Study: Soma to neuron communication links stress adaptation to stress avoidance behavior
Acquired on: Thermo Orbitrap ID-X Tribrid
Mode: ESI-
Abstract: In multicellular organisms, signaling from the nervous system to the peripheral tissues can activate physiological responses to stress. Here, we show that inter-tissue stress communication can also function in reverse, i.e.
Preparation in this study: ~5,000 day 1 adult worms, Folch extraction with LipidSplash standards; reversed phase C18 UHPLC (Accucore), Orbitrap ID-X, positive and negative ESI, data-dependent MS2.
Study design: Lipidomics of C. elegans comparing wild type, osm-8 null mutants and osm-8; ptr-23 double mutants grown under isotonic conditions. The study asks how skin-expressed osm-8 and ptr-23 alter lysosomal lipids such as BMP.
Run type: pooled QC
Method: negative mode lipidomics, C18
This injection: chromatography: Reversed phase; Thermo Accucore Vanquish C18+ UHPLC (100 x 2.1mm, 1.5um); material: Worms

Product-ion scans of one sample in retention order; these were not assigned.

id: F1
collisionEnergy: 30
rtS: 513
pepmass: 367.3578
peak_list:
- [146.9262, 22]
- [365.3270, 23]
- [367.3603, 100]

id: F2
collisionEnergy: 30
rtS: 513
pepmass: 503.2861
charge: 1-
peak_list:
- [59.0139, 100]
- [87.0090, 53]
- [88.1208, 44]
- [115.8671, 35]

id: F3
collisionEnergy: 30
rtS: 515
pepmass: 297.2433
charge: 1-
peak_list:
- [61.9157, 4]
- [297.2433, 100]

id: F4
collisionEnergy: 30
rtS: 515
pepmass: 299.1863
peak_list:
- [59.0140, 96]
- [87.0091, 55]
- [113.0608, 48]
- [299.1890, 100]

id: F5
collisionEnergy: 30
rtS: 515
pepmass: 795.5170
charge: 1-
peak_list:
- [89.9711, 15]
- [120.0007, 17]
- [133.8541, 16]
- [250.0630, 17]
- [277.2179, 100]
- [281.2478, 81]
- [283.2653, 49]
- [303.2343, 39]
- [304.2366, 34]
- [315.1993, 19]

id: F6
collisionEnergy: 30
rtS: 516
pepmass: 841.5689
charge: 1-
peak_list:
- [277.2150, 67]
- [278.2218, 100]
- [279.2310, 84]
- [280.2345, 62]
- [281.2429, 34]
- [301.1677, 50]
- [301.2182, 71]
- [302.1698, 46]
- [533.2988, 32]
- [643.2928, 37]
- [767.5347, 38]

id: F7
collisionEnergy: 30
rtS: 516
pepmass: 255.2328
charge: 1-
peak_list:
- [87.0086, 1]
- [255.2326, 100]

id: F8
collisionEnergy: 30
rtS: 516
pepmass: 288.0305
peak_list:
- [59.0138, 100]
- [155.9695, 2]
- [185.9633, 7]
- [203.9727, 12]
- [227.9725, 17]
- [228.9826, 5]

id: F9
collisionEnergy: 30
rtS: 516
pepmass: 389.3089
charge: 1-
peak_list:
- [53.8717, 7]
- [59.0138, 100]
- [60.3938, 7]
- [70.3394, 6]
- [87.0089, 8]
- [219.2999, 7]

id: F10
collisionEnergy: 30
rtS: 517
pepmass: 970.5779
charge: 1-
peak_list:
- [131.8851, 6]
- [141.0168, 100]
- [147.2629, 7]
- [307.5574, 7]
- [480.5903, 6]

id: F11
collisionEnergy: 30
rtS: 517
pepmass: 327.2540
peak_list:
- [55.0732, 18]
- [59.0139, 65]
- [78.0067, 21]
- [80.0841, 29]
- [87.0087, 25]
- [103.9285, 18]
- [113.0609, 28]
- [151.0042, 24]
- [309.2440, 28]
- [327.2566, 100]

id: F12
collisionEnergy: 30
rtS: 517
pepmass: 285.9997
peak_list:
- [59.0139, 100]
- [87.0089, 40]
- [112.8910, 24]
- [130.1351, 29]

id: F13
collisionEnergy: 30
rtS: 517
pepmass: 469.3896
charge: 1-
peak_list:
- [59.0142, 97]
- [87.0079, 100]
- [122.1231, 90]
- [157.1199, 98]
- [175.8085, 76]
- [177.8237, 79]
- [197.0070, 86]
- [232.0565, 88]
- [290.7491, 82]
- [323.2881, 82]
- [360.0923, 75]
- [393.3729, 95]

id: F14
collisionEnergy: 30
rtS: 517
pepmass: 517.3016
peak_list:
- [59.0138, 100]
- [81.0828, 47]
- [107.1203, 36]
- [176.9647, 37]
- [197.1948, 46]
- [390.0630, 43]
- [483.7399, 39]

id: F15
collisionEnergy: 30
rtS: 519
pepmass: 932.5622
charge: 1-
peak_list:
- [137.1060, 10]
- [141.0166, 100]
- [145.1524, 9]
- [154.9803, 9]
- [241.2172, 12]
- [258.2788, 8]

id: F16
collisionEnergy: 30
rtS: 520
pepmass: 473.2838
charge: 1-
peak_list:
- [59.0138, 37]
- [87.0089, 13]
- [88.0458, 6]
- [473.2822, 100]

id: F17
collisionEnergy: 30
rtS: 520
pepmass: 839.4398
peak_list:
- [168.0433, 7]
- [224.0696, 6]
- [253.2186, 7]
- [275.2015, 100]
- [276.2053, 43]
- [277.2168, 26]
- [278.2199, 8]
- [279.2334, 17]
- [281.2486, 88]
- [282.2521, 34]
- [301.1660, 46]
- [506.3288, 5]
- [764.5266, 11]
- [765.5270, 32]

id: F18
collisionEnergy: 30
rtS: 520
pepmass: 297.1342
peak_list:
- [157.0880, 100]

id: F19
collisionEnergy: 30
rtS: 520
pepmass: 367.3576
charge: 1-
peak_list:
- [101.0880, 30]
- [235.7908, 25]
- [367.3596, 100]

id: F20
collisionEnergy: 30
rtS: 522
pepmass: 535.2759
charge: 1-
peak_list:
- [58.0800, 54]
- [59.0138, 100]
- [87.0087, 74]
- [94.9442, 60]
- [113.0605, 75]
- [476.1205, 70]
- [499.5091, 59]
- [523.6592, 63]

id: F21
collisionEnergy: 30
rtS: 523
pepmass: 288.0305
peak_list:
- [59.0138, 100]
- [185.9628, 5]
- [203.9727, 10]
- [227.9736, 12]
- [228.9804, 4]
- [230.8567, 2]

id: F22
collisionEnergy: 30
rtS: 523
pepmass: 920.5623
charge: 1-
peak_list:
- [109.0861, 5]
- [141.0168, 100]
- [275.2007, 7]
- [445.0942, 6]

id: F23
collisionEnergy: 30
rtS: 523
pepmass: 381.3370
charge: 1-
peak_list:
- [53.8536, 13]
- [55.6526, 12]
- [70.1082, 11]
- [89.0787, 13]
- [322.6674, 12]
- [381.3399, 100]

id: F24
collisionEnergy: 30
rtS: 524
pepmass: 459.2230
peak_list:
- [57.0346, 27]
- [59.0140, 100]
- [150.0603, 28]
- [312.3438, 27]
- [459.2296, 59]

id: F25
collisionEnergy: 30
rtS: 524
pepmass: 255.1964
peak_list:
- [122.0990, 6]
- [255.1972, 100]

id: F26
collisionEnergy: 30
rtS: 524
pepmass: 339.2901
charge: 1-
peak_list:
- [83.5723, 8]
- [339.2900, 100]

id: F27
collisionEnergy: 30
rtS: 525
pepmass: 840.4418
peak_list:
- [168.0436, 7]
- [224.0707, 8]
- [253.2173, 9]
- [275.2014, 100]
- [276.2050, 71]
- [277.2089, 13]
- [279.2319, 6]
- [281.2482, 61]
- [282.2516, 43]
- [283.2569, 7]
- [301.1644, 16]
- [302.1689, 9]
- [765.5225, 24]
- [766.5314, 20]

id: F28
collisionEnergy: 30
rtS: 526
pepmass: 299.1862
peak_list:
- [59.0139, 100]
- [87.0089, 34]
- [113.0604, 43]
- [174.9744, 30]
- [299.1893, 85]

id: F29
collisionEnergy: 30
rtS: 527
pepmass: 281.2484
peak_list:
- [78.0475, 1]
- [281.2486, 100]

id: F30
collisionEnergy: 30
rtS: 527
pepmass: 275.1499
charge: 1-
peak_list:
- [59.0140, 59]
- [99.0452, 40]
- [143.0714, 53]
- [165.0892, 25]
- [275.1535, 100]

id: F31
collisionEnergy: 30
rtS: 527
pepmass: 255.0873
peak_list:
- [237.1116, 100]
- [255.0903, 70]

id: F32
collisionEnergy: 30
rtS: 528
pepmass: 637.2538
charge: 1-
peak_list:
- [482.2248, 9]
- [493.1389, 67]
- [494.1373, 10]
- [561.2007, 100]
- [577.2316, 75]
- [578.2260, 19]

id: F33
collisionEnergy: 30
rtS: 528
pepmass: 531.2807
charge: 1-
peak_list:
- [59.0138, 100]
- [87.0090, 60]
- [111.9297, 44]
- [113.0610, 42]
- [122.0114, 39]
- [219.0252, 47]
- [478.7614, 46]

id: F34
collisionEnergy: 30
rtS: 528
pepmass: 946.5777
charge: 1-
peak_list:
- [141.0167, 100]
- [221.1925, 9]
- [268.1271, 10]
- [352.4211, 9]

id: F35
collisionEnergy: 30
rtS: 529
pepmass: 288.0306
peak_list:
- [59.0138, 100]
- [185.9635, 7]
- [203.9729, 11]
- [227.9735, 14]
- [228.9809, 4]

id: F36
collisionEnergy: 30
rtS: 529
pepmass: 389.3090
peak_list:
- [54.2945, 6]
- [59.0138, 100]
- [62.5647, 6]
- [160.9285, 7]
- [185.6790, 6]
- [246.9363, 6]

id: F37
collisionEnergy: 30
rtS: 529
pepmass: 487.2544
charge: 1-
peak_list:
- [54.1622, 25]
- [59.0138, 100]
- [162.6772, 24]
- [173.4654, 27]
- [245.5766, 24]
- [374.9866, 24]

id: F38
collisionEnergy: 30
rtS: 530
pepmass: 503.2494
peak_list:
- [59.0138, 100]
- [78.3925, 33]
- [113.0610, 38]
- [126.6912, 32]
- [258.5496, 33]

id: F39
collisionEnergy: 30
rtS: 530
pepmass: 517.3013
peak_list:
- [59.0139, 100]
- [61.9379, 38]
- [63.8988, 43]
- [89.9308, 49]
- [99.0450, 52]
- [113.0606, 48]

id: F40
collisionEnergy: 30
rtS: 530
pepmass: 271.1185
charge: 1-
peak_list:
- [56.9817, 29]
- [59.0138, 31]
- [87.0085, 39]
- [116.1037, 27]
- [183.1032, 33]
- [271.1205, 100]

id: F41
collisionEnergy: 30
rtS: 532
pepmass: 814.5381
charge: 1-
peak_list:
- [222.9189, 20]
- [301.2181, 98]
- [302.2208, 76]
- [303.2349, 86]
- [304.2378, 52]
- [305.2481, 100]
- [306.2536, 63]
- [385.4318, 20]

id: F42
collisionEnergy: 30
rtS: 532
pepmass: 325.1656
peak_list:
- [149.3700, 100]

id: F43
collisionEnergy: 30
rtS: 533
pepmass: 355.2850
peak_list:
- [59.0139, 48]
- [87.0088, 28]
- [150.9607, 26]
- [239.0942, 28]
- [297.2465, 29]
- [355.2888, 100]

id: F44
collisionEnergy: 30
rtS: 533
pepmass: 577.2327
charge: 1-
peak_list:
- [137.9832, 6]
- [361.1326, 12]
- [493.1396, 70]
- [494.1407, 9]
- [550.4468, 7]
- [561.2026, 100]
- [562.1984, 12]
- [577.2347, 37]

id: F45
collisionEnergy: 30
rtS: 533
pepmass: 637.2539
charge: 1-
peak_list:
- [140.8598, 21]
- [371.2657, 21]
- [493.1389, 86]
- [561.2043, 100]
- [577.2322, 76]
- [578.2316, 21]

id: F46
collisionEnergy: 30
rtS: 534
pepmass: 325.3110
peak_list:
- [321.2144, 8]
- [325.3128, 100]

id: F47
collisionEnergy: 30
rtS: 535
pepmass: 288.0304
peak_list:
- [59.0138, 100]
- [185.9632, 5]
- [203.9725, 13]
- [227.9736, 15]
- [228.9821, 3]

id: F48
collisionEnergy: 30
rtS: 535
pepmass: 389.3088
peak_list:
- [50.2006, 7]
- [59.0138, 100]
- [85.2642, 5]
- [85.6359, 5]
- [98.4323, 6]
- [120.6166, 6]
- [130.7304, 6]
- [161.9887, 6]
- [201.2874, 5]
- [381.6113, 6]

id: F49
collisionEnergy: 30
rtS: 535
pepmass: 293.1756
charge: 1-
peak_list:
- [67.9032, 46]
- [99.0349, 64]
- [168.0962, 50]
- [193.1601, 100]
- [213.7997, 44]
- [249.1859, 79]
- [278.9685, 47]
- [293.1780, 67]

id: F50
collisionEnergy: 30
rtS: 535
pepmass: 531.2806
peak_list:
- [59.0138, 100]
- [67.0003, 46]
- [87.0088, 66]
- [163.9291, 46]
- [180.0302, 43]
- [233.1875, 51]
- [278.6930, 49]

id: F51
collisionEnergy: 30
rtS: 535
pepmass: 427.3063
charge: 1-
peak_list:
- [56.0165, 45]
- [59.0139, 100]
- [126.0257, 51]
- [182.9008, 45]

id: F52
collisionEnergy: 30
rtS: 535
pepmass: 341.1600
peak_list:
- [59.0140, 100]

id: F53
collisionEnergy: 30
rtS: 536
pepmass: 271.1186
peak_list:
- [57.0419, 19]
- [59.0138, 31]
- [64.9158, 20]
- [87.0089, 46]
- [207.7575, 20]
- [271.1206, 100]

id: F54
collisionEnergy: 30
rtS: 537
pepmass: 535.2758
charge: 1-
peak_list:
- [59.0137, 100]
- [97.0659, 94]
- [102.1237, 75]
- [290.7806, 81]
- [319.8196, 68]
- [343.9019, 80]
- [490.0995, 75]

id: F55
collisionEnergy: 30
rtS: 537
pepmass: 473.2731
peak_list:
- [59.0138, 100]
- [87.0086, 12]
- [92.8725, 13]
- [215.0971, 11]

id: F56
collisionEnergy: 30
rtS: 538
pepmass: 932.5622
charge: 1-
peak_list:
- [109.1053, 5]
- [141.0169, 100]
- [274.0883, 5]
- [342.1224, 5]
- [409.2341, 7]
- [567.8911, 5]

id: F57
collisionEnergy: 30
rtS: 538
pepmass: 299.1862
peak_list:
- [55.9460, 32]
- [57.0348, 39]
- [59.0139, 100]
- [73.0297, 44]
- [87.0087, 75]
- [127.0399, 42]
- [217.0033, 56]
- [252.8064, 37]
- [288.9751, 40]
- [299.1891, 87]

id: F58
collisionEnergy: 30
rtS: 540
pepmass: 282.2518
peak_list:
- [209.9825, 6]
- [251.9159, 6]
- [274.9300, 7]
- [282.2522, 100]

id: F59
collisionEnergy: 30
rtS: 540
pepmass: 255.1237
peak_list:
- [87.0091, 96]
- [255.1240, 100]

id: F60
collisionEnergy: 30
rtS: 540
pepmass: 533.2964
peak_list:
- [59.0138, 100]
- [97.0660, 94]
- [127.9583, 74]
- [145.0497, 80]
- [161.1372, 90]
- [449.3634, 72]
